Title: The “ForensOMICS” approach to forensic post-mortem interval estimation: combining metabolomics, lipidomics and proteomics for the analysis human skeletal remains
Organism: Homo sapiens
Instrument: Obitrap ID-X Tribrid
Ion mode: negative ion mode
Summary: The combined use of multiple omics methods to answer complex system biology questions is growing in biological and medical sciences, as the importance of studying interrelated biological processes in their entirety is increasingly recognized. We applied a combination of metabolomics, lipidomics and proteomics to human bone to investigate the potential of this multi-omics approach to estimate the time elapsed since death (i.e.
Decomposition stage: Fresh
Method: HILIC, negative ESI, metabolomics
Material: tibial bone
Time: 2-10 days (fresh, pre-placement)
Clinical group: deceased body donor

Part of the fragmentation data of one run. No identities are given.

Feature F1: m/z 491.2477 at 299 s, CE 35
strong (>30%): 100.933 158.975 115.920
medium (5-30%): 331.266 445.354 406.286 462.128 147.193 460.345

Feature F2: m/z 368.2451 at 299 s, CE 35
strong (>30%): 324.091 296.096 224.075
medium (5-30%): 183.049 199.045 268.065 181.034 283.125 204.141 349.368 286.825 89.101 193.072 134.821

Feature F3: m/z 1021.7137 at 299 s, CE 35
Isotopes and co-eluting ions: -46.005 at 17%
strong (>30%): 458.247 988.297 702.260 562.555 313.950 493.481 107.849

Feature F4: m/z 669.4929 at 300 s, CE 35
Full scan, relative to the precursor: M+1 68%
strong (>30%): 546.541 394.486 287.318 235.279 368.700 162.085 85.006

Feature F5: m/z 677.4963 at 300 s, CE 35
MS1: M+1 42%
strong (>30%): 478.924 177.990 506.726 477.492 321.206 179.897 84.099 538.211 82.018

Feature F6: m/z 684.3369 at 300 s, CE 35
strong (>30%): 112.985 506.321 638.419
medium (5-30%): 615.649 158.974 672.420 254.906 256.220 437.674 516.315 161.153 472.095

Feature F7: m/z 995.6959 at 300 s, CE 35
strong (>30%): 635.851 339.800 398.465 348.882 846.119 383.315 669.590 483.339 293.805 103.972

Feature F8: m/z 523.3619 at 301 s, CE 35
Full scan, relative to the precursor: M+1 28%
strong (>30%): 112.985 366.078 180.185 93.036

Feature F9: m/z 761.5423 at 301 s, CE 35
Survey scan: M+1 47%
strong (>30%): 701.521
medium (5-30%): 168.042 162.176 204.099 226.123 221.917 157.886 153.905 99.919 109.105
weak (<5%): 99.986

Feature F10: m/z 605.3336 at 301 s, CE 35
strong (>30%): 100.933 158.975 115.920
medium (5-30%): 132.989 123.055 590.832 535.712 409.471 186.089

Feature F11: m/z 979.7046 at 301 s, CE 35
strong (>30%): 456.975 516.024 412.323 268.201 387.857 301.987 278.846 235.151 163.952 147.813 134.080 100.946

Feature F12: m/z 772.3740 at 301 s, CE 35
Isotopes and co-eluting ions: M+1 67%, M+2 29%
strong (>30%): 158.975 100.933 594.381 726.476 115.920 462.285
medium (5-30%): 519.777 170.861 242.296 699.597 262.200 175.829 186.077 130.001 209.098 132.898

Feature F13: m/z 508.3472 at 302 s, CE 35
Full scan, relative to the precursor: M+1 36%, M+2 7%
strong (>30%): 173.411 173.401
medium (5-30%): 217.170 191.517 72.652 78.164 279.344 90.830 111.570 92.834 94.198 76.537

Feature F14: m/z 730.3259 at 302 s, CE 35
strong (>30%): 684.436 462.287 552.338 158.976 100.934 594.385 115.921
medium (5-30%): 477.823 225.785 82.909 372.223

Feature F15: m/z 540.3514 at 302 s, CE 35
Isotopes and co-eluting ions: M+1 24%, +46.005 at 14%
strong (>30%): 249.001 345.913 90.110 208.842 193.967 306.318 145.063 207.916 293.367

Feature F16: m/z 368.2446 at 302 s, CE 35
strong (>30%): 324.091 296.096 224.076
medium (5-30%): 268.066 199.044 156.997 181.034 265.817 155.085 183.050 251.997 88.975 146.126 252.988 235.784 322.963 153.910 91.020 112.866

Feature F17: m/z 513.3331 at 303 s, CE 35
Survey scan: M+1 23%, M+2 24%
strong (>30%): 101.987 225.218 334.786 110.088 149.940 278.111

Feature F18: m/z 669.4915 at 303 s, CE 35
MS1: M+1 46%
strong (>30%): 663.764 555.346 295.978 309.135 294.855

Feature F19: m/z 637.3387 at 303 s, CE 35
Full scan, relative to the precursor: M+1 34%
strong (>30%): 100.933 158.974 115.920
medium (5-30%): 112.985 405.059 158.957 520.544 83.115 123.081

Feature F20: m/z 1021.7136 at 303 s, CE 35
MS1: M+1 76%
strong (>30%): 569.507 961.722 499.118 487.913 335.680 319.021 304.125 196.245 203.993 163.170 111.972 139.051 149.988 119.120

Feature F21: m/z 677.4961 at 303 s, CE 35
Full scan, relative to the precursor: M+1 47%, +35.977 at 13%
strong (>30%): 612.943 451.458 563.387 146.176 202.057 253.946 88.029

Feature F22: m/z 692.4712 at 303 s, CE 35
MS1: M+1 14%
strong (>30%): 173.404
medium (5-30%): 646.531 628.520 293.697 87.397 159.573 113.764 164.640

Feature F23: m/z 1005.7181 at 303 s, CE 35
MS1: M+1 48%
strong (>30%): 805.268 551.101 625.547 658.715 371.932 324.698 466.727 163.077 153.197 260.960 376.343 257.995 204.864 156.159 232.013 146.995 193.030 169.158 191.018 132.144 129.011 128.131 135.835

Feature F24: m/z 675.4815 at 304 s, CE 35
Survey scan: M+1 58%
strong (>30%): 555.413 303.958 558.026 621.749 304.228 257.996 125.056 528.352

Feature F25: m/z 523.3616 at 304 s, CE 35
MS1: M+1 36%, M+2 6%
strong (>30%): 173.407
medium (5-30%): 112.985 467.455 261.690 244.538 93.848 104.612 123.228 114.180 167.775 183.205 143.253 113.649

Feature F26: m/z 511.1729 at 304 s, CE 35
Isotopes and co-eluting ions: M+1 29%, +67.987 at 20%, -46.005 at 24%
strong (>30%): 333.072 465.168 102.956 315.060
medium (5-30%): 238.930 444.255 126.144 88.932

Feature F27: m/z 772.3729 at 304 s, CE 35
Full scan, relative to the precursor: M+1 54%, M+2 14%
strong (>30%): 594.380 158.974 462.284 100.933 726.477 115.920
medium (5-30%): 245.854 244.901 322.021 680.772 298.955 123.120 170.944 123.935 95.967 88.905

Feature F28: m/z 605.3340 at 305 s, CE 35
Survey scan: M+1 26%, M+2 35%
strong (>30%): 158.975 100.933 115.920 112.985
medium (5-30%): 514.387 373.820 173.109 120.004 352.037 275.809

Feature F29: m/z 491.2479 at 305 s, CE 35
strong (>30%): 100.933 158.975 115.920 445.353 331.266
medium (5-30%): 435.863 288.834 337.826

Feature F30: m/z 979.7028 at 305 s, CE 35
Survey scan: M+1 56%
strong (>30%): 588.739 179.886 293.991 212.036 202.847 196.244 122.156
